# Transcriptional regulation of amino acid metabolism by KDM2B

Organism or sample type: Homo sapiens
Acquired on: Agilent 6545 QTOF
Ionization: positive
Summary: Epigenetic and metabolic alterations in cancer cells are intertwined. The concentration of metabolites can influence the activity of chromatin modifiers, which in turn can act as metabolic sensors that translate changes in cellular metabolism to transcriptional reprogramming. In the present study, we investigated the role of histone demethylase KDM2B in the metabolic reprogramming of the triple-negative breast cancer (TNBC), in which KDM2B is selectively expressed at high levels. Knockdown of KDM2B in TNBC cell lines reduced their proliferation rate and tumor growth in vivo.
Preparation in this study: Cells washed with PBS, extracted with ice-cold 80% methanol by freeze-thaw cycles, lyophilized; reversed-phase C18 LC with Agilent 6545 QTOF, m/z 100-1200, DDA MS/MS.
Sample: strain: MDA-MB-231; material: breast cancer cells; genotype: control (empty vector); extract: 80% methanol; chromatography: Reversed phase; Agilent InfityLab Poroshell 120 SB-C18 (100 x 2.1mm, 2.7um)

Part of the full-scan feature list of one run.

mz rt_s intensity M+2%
227.102 256 5.2e5 -
491.144 257 8.3e5 -
373.614 257 1.7e5 -
188.091 257 1.6e5 -
160.096 258 4.4e5 -
449.223 258 3.3e5 -
251.077 258 2.9e5 -
134.996 259 8.4e5 -
90.092 259 3.8e5 -
282.119 259 1.6e5 -
100.076 259 1.5e6 -
357.111 259 3.6e5 -
345.111 260 5.3e5 -
464.763 260 2.5e5 -
479.181 260 1.6e5 -
352.695 262 5.1e5 -
238.106 262 1.1e6 -
483.120 263 1.1e6 8
223.107 264 4.6e5 -
190.107 264 1.8e5 -
354.078 264 1.8e5 -
254.069 264 2.0e5 -
434.123 265 1.1e6 4
189.123 265 1.1e6 -
204.086 265 3.4e5 -
260.160 266 1.7e5 -
293.116 267 2.5e5 -
333.165 267 2.5e5 -
263.069 267 3.6e5 -
158.081 267 2.1e5 -
320.123 267 1.6e5 -
669.185 268 2.3e5 11
247.101 269 1.6e6 -
493.195 269 1.4e6 -
273.638 269 2.2e5 -
274.646 269 2.1e5 -
243.648 271 1.6e5 -
184.097 272 1.3e6 -
319.034 272 1.2e6 -
243.133 272 8.3e5 -
245.117 272 7.4e5 -
473.210 272 6.9e5 -
447.214 272 6.6e5 -
320.042 272 6.4e5 31
492.140 272 6.1e5 -
90.055 272 5.9e5 -
439.227 272 5.5e5 -
518.268 272 5.4e5 -
258.073 272 4.8e5 -
307.185 272 3.8e5 -
98.023 272 3.8e5 -
477.177 272 3.3e5 -
304.069 272 3.3e5 -
495.191 272 3.3e5 -
335.198 272 3.2e5 -
472.215 272 3.1e5 -
517.271 272 3.0e5 -
305.055 272 3.0e5 -
218.139 272 3.0e5 -
480.255 272 3.0e5 -
469.195 272 2.8e5 -
492.272 272 2.5e5 -
260.129 272 2.1e5 -
306.063 272 1.9e5 -
446.217 272 1.8e5 -
484.286 272 1.7e5 -
276.074 272 1.6e5 -
363.077 272 1.6e5 -
290.175 273 8.9e5 -
346.160 273 3.9e5 -
449.223 273 3.7e5 -
367.187 273 3.4e5 -
374.154 274 1.7e5 -
254.159 274 4.0e5 -
209.101 274 3.6e5 -
226.128 274 2.0e5 -
302.195 275 4.7e5 -
188.091 276 2.0e5 -
362.101 277 7.3e5 4
407.158 277 6.6e5 4
379.127 277 1.9e5 -
146.117 278 1.3e6 -
240.180 279 6.2e5 -
212.148 279 5.0e5 -
382.196 279 5.0e5 -
295.078 279 2.0e5 -
493.195 280 1.6e6 3
222.112 280 1.2e6 -
152.128 280 1.1e6 -
180.159 280 7.1e5 -
135.101 280 6.9e5 -
231.169 283 3.4e5 -
361.105 283 2.0e5 -
366.166 284 3.3e5 -
305.079 284 2.2e5 -
417.215 284 1.9e5 -
350.137 284 1.6e5 -
483.119 284 1.6e5 10
111.044 284 1.6e5 -
235.110 285 5.0e5 4
218.138 287 6.8e5 -
208.063 287 3.8e5 -
229.154 287 2.0e5 -
194.048 288 8.9e5 -
239.105 288 5.2e5 -
111.080 288 1.6e5 -
146.081 289 2.4e5 -
203.139 289 1.7e5 -
206.102 290 8.5e5 -
382.160 290 2.6e5 -
412.710 291 2.4e5 -
247.128 292 2.3e5 -
323.090 293 1.8e5 -
152.070 293 1.7e5 -
253.117 294 1.6e6 -
260.160 294 3.7e5 -
311.126 294 3.2e5 -
383.144 294 1.8e5 -
297.111 295 6.4e5 5
384.115 295 3.2e5 -
192.101 295 2.1e5 -
434.122 295 2.2e5 -
280.128 296 5.2e5 -
313.683 296 2.8e5 -
357.111 296 2.0e5 -
493.195 297 3.3e5 -
392.148 297 2.3e5 -
247.101 298 2.8e5 -
146.117 298 7.3e5 -
91.039 298 2.2e5 -
197.128 300 4.2e5 -
243.182 300 2.9e5 -
234.133 300 2.8e5 -
111.044 300 1.7e5 -
135.101 300 1.4e6 -
436.228 300 2.3e5 -
180.159 301 1.4e6 -
367.149 301 9.3e5 -
245.058 301 6.6e5 -
224.166 301 2.8e5 -
120.065 301 2.7e5 -
393.212 301 1.5e5 -
119.085 302 4.1e5 -
316.227 302 1.5e5 -
481.736 303 2.2e5 -
336.040 303 1.9e5 -
203.081 303 1.6e5 -
144.081 303 1.6e6 -
294.144 303 1.6e6 -
289.048 303 7.1e5 -
304.014 303 5.7e5 -
305.022 303 5.6e5 35
160.075 303 3.6e5 -
250.154 303 3.6e5 -
143.072 303 3.3e5 -
221.092 303 3.2e5 -
91.055 303 3.2e5 -
237.086 303 2.8e5 -
431.168 303 2.3e5 -
243.052 303 2.2e5 -
142.065 303 2.0e5 -
247.128 303 1.7e5 -
463.105 303 1.7e5 -
223.107 304 3.7e5 -
407.170 304 1.7e5 -
104.107 305 6.2e5 -
117.102 305 4.5e5 -
288.195 305 3.5e5 -
111.080 305 1.6e5 -
318.165 305 7.9e5 -
293.115 305 3.3e5 -
366.165 305 2.5e5 -
194.117 306 4.6e5 -
403.181 306 2.0e5 -
319.149 307 3.5e5 -
86.097 307 5.2e5 -
113.060 307 4.0e5 -
295.164 307 4.0e5 -
162.991 309 1.8e5 -
231.169 310 6.3e5 -
129.055 310 2.7e5 -
216.086 310 1.8e5 -
165.112 310 1.7e5 -
204.123 311 2.7e5 -
237.122 312 1.6e6 -
218.138 312 4.8e5 -
200.091 312 4.6e5 -
392.148 312 2.6e5 -
120.081 312 2.2e5 -
338.204 313 1.1e6 -
506.804 313 3.6e5 -
347.192 314 6.7e5 -
357.111 314 2.7e5 -
311.126 315 2.9e5 -
307.131 315 5.0e5 -
270.168 315 2.9e5 -
274.176 316 3.9e5 -
234.079 316 2.5e5 -
300.154 316 1.7e5 -
267.133 317 1.4e6 -
